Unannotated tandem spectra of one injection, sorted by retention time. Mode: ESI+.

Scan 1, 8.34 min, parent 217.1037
#mz,Abund
92.073,12
93.029,9
132.955,9
133.929,34
135.923,10
155.976,11
166.944,11
169.951,9
194.990,11
217.104,100

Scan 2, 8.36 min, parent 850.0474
#mz,Abund
184.073,9
319.934,5
451.945,6
563.966,15
655.964,6
675.972,10
713.373,5
808.002,100
809.005,18
850.059,26

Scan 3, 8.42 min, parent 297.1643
#mz,Abund
83.085,54
85.102,75
95.085,59
172.915,51
237.997,61
240.100,100
256.005,64
275.143,56
279.231,66
283.949,53

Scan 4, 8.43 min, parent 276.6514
#mz,Abund
140.985,35
154.945,39
184.074,100
192.957,38
200.025,42
207.144,42
225.043,36
255.026,50
267.873,62
268.149,36

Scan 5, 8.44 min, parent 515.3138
#mz,Abund
86.095,7
104.105,53
146.983,10
162.946,14
313.279,10
449.188,7
459.247,94
460.252,16
478.336,7
515.314,100

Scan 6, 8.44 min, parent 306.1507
#mz,Abund
89.863,40
162.946,36
180.959,29
184.072,100
184.883,28
224.107,33
264.831,28
286.156,32
304.301,67
306.148,35

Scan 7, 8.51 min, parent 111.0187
#mz,Abund
77.998,25
87.004,100
88.003,38
88.022,28
96.009,33
97.009,50
99.013,16
100.013,27
106.013,43
109.016,21

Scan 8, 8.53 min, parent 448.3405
#mz,Abund
85.026,12
184.070,11
251.003,9
291.024,10
303.020,11
391.758,12
401.172,21
419.169,14
445.320,12
448.340,100

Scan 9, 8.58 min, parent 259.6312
#mz,Abund
115.070,48
118.918,73
136.930,84
154.944,61
172.951,73
184.074,55
184.144,81
192.960,78
210.964,100
216.972,53

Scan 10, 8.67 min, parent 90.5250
#mz,Abund
77.996,19
78.998,15
82.999,14
83.996,11
87.003,100
88.004,41

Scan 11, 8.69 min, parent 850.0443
#mz,Abund
163.950,5
184.050,5
184.065,4
221.949,5
431.947,9
675.978,8
687.949,5
808.005,100
809.002,15
850.045,50

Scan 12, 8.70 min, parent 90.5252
#mz,Abund
77.998,56
78.995,32
79.018,99
83.996,16
87.002,95
87.071,18
88.003,100
88.020,41
89.002,36

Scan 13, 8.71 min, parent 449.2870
#mz,Abund
187.018,7
285.133,7
293.097,7
317.078,7
332.890,8
333.074,7
339.206,8
402.673,13
419.170,19
449.285,100

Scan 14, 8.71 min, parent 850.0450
#mz,Abund
184.077,8
227.931,9
257.731,7
468.501,6
606.933,6
675.991,10
733.376,6
808.000,100
809.010,18
850.052,41

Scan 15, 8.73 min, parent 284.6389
#mz,Abund
118.964,48
136.927,100
154.940,45
172.955,50
184.937,40
192.953,39
228.977,49
229.888,39
231.899,43
279.912,44

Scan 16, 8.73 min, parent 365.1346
#mz,Abund
107.079,7
133.974,7
196.032,11
197.009,6
201.976,6
209.025,7
240.849,12
241.829,7
321.180,8
365.136,100

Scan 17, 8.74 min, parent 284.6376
#mz,Abund
136.931,100
153.945,34
210.961,31
223.175,34
243.883,37
244.137,54
251.902,34
254.119,31
261.892,42
282.995,32

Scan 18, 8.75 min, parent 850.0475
#mz,Abund
139.117,5
184.073,8
328.884,7
655.973,6
675.978,19
783.987,5
807.904,6
807.997,100
809.012,18
850.052,31

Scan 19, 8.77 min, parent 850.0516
#mz,Abund
184.070,4
391.255,5
519.031,5
582.608,5
675.985,8
716.692,5
807.999,100
809.010,19
846.538,6
850.046,22

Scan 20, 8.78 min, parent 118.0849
#mz,Abund
97.947,7
108.036,10
118.084,100

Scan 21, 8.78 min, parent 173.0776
#mz,Abund
109.956,12
117.954,11
131.928,24
132.958,10
149.941,28
150.011,14
154.046,14
154.071,12
154.955,13
173.077,100

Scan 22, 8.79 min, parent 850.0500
#mz,Abund
184.072,12
213.919,8
319.932,8
543.958,8
563.966,10
655.964,7
675.983,14
808.001,100
809.017,13
850.052,35

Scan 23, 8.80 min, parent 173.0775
#mz,Abund
104.987,10
131.927,18
132.004,12
132.955,12
145.097,7
149.942,12
150.011,10
150.966,10
162.065,11
173.077,100

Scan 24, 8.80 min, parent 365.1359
#mz,Abund
115.035,43
169.045,52
185.926,53
190.995,45
209.047,40
240.061,42
329.245,50
332.912,48
363.185,100
363.255,42

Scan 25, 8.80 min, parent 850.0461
#mz,Abund
184.077,14
313.273,8
512.277,6
675.993,13
693.993,10
786.453,6
801.462,5
808.001,100
809.007,14
850.051,40

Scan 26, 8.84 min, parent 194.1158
#mz,Abund
95.087,9
131.959,7
133.084,6
135.044,26
136.003,7
146.996,6
165.008,6
170.975,8
178.992,7
194.115,100

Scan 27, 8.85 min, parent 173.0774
#mz,Abund
131.925,4
133.967,5
149.940,16
154.966,7
155.976,9
167.976,6
169.951,6
173.076,100

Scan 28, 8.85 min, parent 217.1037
#mz,Abund
133.930,19
151.937,13
152.949,5
160.067,6
174.958,11
188.064,7
193.990,7
203.068,6
212.990,7
217.103,100

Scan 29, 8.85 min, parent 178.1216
#mz,Abund
94.900,7
98.973,14
119.049,5
135.922,4
142.981,10
149.010,9
153.959,9
165.963,12
166.977,9
178.119,100

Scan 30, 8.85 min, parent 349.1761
#mz,Abund
157.076,11
184.046,10
196.973,8
214.136,11
228.028,8
240.098,9
251.087,15
282.291,9
325.091,9
349.177,100

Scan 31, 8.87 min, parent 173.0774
#mz,Abund
94.895,5
131.926,11
132.958,19
144.095,6
146.980,5
149.930,6
151.918,6
151.980,5
153.942,6
173.077,100

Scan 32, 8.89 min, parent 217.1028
#mz,Abund
105.076,9
133.934,11
135.922,8
151.939,14
155.038,14
173.980,9
174.954,15
182.104,18
184.118,12
217.103,100

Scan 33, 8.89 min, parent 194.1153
#mz,Abund
113.939,9
135.043,42
136.045,9
149.105,9
151.939,8
152.001,10
152.947,13
169.984,18
171.991,9
194.117,100

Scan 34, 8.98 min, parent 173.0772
#mz,Abund
92.901,8
113.940,5
126.975,7
131.929,18
149.939,8
149.955,5
151.961,6
155.144,7
155.973,7
173.075,100

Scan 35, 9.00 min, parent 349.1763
#mz,Abund
163.058,5
184.068,11
195.125,6
241.045,5
245.923,7
278.995,6
331.186,6
340.197,9
347.250,7
349.175,100

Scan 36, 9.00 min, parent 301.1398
#mz,Abund
131.087,14
144.985,14
172.964,12
187.141,10
209.083,11
214.159,10
247.142,13
253.090,10
299.179,9
301.143,100

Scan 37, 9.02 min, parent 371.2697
#mz,Abund
123.114,8
154.940,8
156.895,11
162.948,14
223.106,8
264.261,13
353.316,8
362.253,15
369.265,8
371.268,100

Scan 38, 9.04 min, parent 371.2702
#mz,Abund
95.087,10
162.946,14
258.041,14
291.062,12
328.943,10
331.095,11
338.927,12
360.698,12
362.257,15
371.271,100

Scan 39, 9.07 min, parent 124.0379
#mz,Abund
90.947,2
99.948,2
113.962,5
115.937,1
115.964,3
116.969,1
119.017,1
124.038,100

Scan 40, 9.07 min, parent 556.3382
#mz,Abund
362.759,17
371.259,14
391.750,23
415.309,30
416.321,21
455.507,16
535.006,18
538.342,23
547.642,15
556.332,100

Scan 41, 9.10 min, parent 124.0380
#mz,Abund
78.029,1
80.048,1
91.024,1
113.963,3
115.962,2
122.025,1
124.038,100

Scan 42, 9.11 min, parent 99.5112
#mz,Abund
78.997,42
79.018,28
87.000,34
88.003,100
88.019,17
88.999,32
96.004,38
97.008,62

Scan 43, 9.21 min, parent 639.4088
#mz,Abund
104.105,2
156.073,3
184.072,11
186.091,4
525.384,3
546.349,3
548.676,3
636.460,4
637.440,3
639.407,100

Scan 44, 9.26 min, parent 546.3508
#mz,Abund
89.057,14
184.071,11
326.074,10
341.303,13
412.026,12
487.282,30
526.985,15
529.375,30
530.383,11
546.356,100

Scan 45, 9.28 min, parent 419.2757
#mz,Abund
184.070,8
233.971,7
334.180,7
371.266,20
379.753,9
389.256,19
400.774,9
417.380,8
417.766,13
419.272,100

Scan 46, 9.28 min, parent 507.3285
#mz,Abund
83.084,5
156.889,4
205.193,4
217.854,4
367.321,13
384.668,4
455.232,4
468.186,5
468.563,5
507.329,100

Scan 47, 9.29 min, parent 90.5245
#mz,Abund
77.997,23
78.997,14
79.997,10
87.003,100
88.003,86
88.022,41
89.002,11

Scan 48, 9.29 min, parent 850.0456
#mz,Abund
184.074,10
341.315,7
391.210,5
421.288,6
655.977,5
675.984,15
807.996,100
809.009,22
847.278,15
850.052,37

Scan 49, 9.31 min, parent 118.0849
#mz,Abund
94.941,7
100.067,4
107.021,6
118.084,100

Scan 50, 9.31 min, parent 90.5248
#mz,Abund
79.002,14
79.017,42
87.004,100
87.971,12
88.003,37

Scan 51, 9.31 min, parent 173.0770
#mz,Abund
113.964,7
126.918,7
147.036,7
149.939,7
149.954,8
150.020,6
151.936,12
153.934,7
163.973,14
173.076,100

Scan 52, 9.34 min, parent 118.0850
#mz,Abund
76.932,16
99.982,6
100.020,6
101.057,6
116.001,4
118.085,100

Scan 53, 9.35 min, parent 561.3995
#mz,Abund
223.025,7
370.877,9
389.305,8
422.338,9
524.767,7
545.034,8
558.299,9
558.341,26
559.359,18
561.397,100

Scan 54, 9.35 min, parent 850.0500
#mz,Abund
184.069,17
226.163,6
299.923,7
308.959,7
569.371,6
675.982,20
725.572,9
807.890,10
808.003,100
808.999,41

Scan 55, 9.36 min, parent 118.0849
#mz,Abund
116.972,10
117.064,10
117.939,4
117.958,11
118.085,100
118.120,3

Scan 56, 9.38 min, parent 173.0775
#mz,Abund
91.901,6
113.963,8
131.928,32
131.968,12
133.928,12
148.947,8
151.931,7
169.948,16
173.076,100

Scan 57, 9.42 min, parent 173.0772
#mz,Abund
90.949,19
96.042,12
129.977,10
132.099,15
132.955,10
149.003,13
149.941,19
151.935,14
153.957,11
173.076,100

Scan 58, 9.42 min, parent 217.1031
#mz,Abund
132.959,10
133.930,17
133.965,8
135.925,15
151.945,6
151.972,13
170.984,6
174.947,8
192.006,7
217.104,100

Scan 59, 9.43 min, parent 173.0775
#mz,Abund
114.939,8
130.060,6
131.998,7
134.097,9
138.918,4
149.940,12
153.959,7
161.041,8
173.076,100

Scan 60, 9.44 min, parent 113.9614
#mz,Abund
80.997,62
81.992,56
84.939,21
89.997,78
99.000,15
100.009,33
103.010,32
104.978,10
113.962,100

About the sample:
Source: Mus musculus
Acquired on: Bruker impact HD (Q-TOF)
Time: embryonic day 15.5
Project: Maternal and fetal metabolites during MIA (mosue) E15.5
